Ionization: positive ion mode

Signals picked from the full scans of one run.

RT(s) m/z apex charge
952 687.204 3.2e1 -
952 526.548 1.0e2 -
952 435.371 7.8e1 -
952 449.384 7.6e1 -
952 585.503 7.2e1 -
952 647.630 5.3e1 -
952 397.343 5.3e1 -
952 353.297 5.1e1 -
952 690.701 4.9e1 -
952 747.579 4.8e1 -
952 354.292 3.9e1 -
952 494.822 3.7e1 -
952 442.448 3.6e1 -
952 384.359 3.5e1 -
953 542.445 1.1e2 -
953 612.545 9.5e1 -
953 632.622 8.9e1 -
953 603.560 7.5e1 -
953 461.384 7.1e1 -
953 497.492 6.8e1 -
953 607.601 6.4e1 -
953 703.558 5.9e1 -
953 595.509 3.9e1 -
953 102.091 3.8e1 -
953 608.616 1.1e2 -
953 485.389 1.1e2 -
953 622.632 1.0e2 -
953 223.993 9.9e1 -
953 616.593 9.8e1 -
953 596.620 9.1e1 -
953 464.422 8.6e1 -
953 533.484 8.6e1 -
953 567.572 8.5e1 -
953 478.445 7.7e1 -
953 561.522 6.9e1 -
953 341.939 6.0e1 -
953 660.501 5.4e1 -
953 568.467 5.3e1 -
953 409.365 5.2e1 -
953 457.356 5.2e1 -
953 511.404 5.1e1 -
953 553.440 4.2e1 -
953 716.561 4.2e1 -
953 555.582 4.1e1 -
953 791.598 3.4e1 -
953 664.501 3.1e1 -
954 532.499 1.1e2 -
954 423.362 1.0e2 -
954 610.629 9.1e1 1
954 525.525 8.7e1 -
954 499.407 8.3e1 1
954 437.383 8.3e1 -
954 553.556 8.1e1 -
954 447.365 7.8e1 -
954 504.456 7.5e1 -
954 481.453 6.8e1 -
954 569.474 6.1e1 -
954 674.664 5.9e1 -
954 682.625 5.1e1 -
954 365.294 5.0e1 -
954 651.673 4.0e1 -
954 554.572 1.2e2 -
954 634.632 1.1e2 -
954 436.390 9.4e1 -
954 526.540 9.1e1 -
954 517.451 8.9e1 -
954 493.453 8.8e1 -
954 539.547 7.4e1 -
954 462.400 7.1e1 -
954 513.426 7.1e1 -
954 516.448 7.0e1 -
954 419.333 5.7e1 -
954 583.610 4.4e1 -
954 500.524 4.4e1 -
954 678.276 3.6e1 -
954 745.585 3.5e1 -
955 509.485 1.0e2 -
955 568.584 9.9e1 -
955 495.465 8.9e1 -
955 591.569 7.2e1 -
955 429.320 5.4e1 -
955 145.961 5.1e1 -
955 649.644 4.7e1 -
955 834.634 4.1e1 -
955 472.381 3.8e1 -
955 686.211 3.3e1 -
955 163.996 3.3e1 -
955 441.370 1.1e2 -
955 512.421 1.1e2 -
955 616.584 1.0e2 -
955 498.505 9.6e1 -
955 527.449 8.3e1 -
955 644.626 7.3e1 -
955 593.590 6.7e1 -
955 533.389 5.3e1 -
955 612.650 4.7e1 -
955 158.965 3.7e1 -
956 636.646 9.2e1 1
956 498.515 8.6e1 -
956 450.404 7.9e1 -
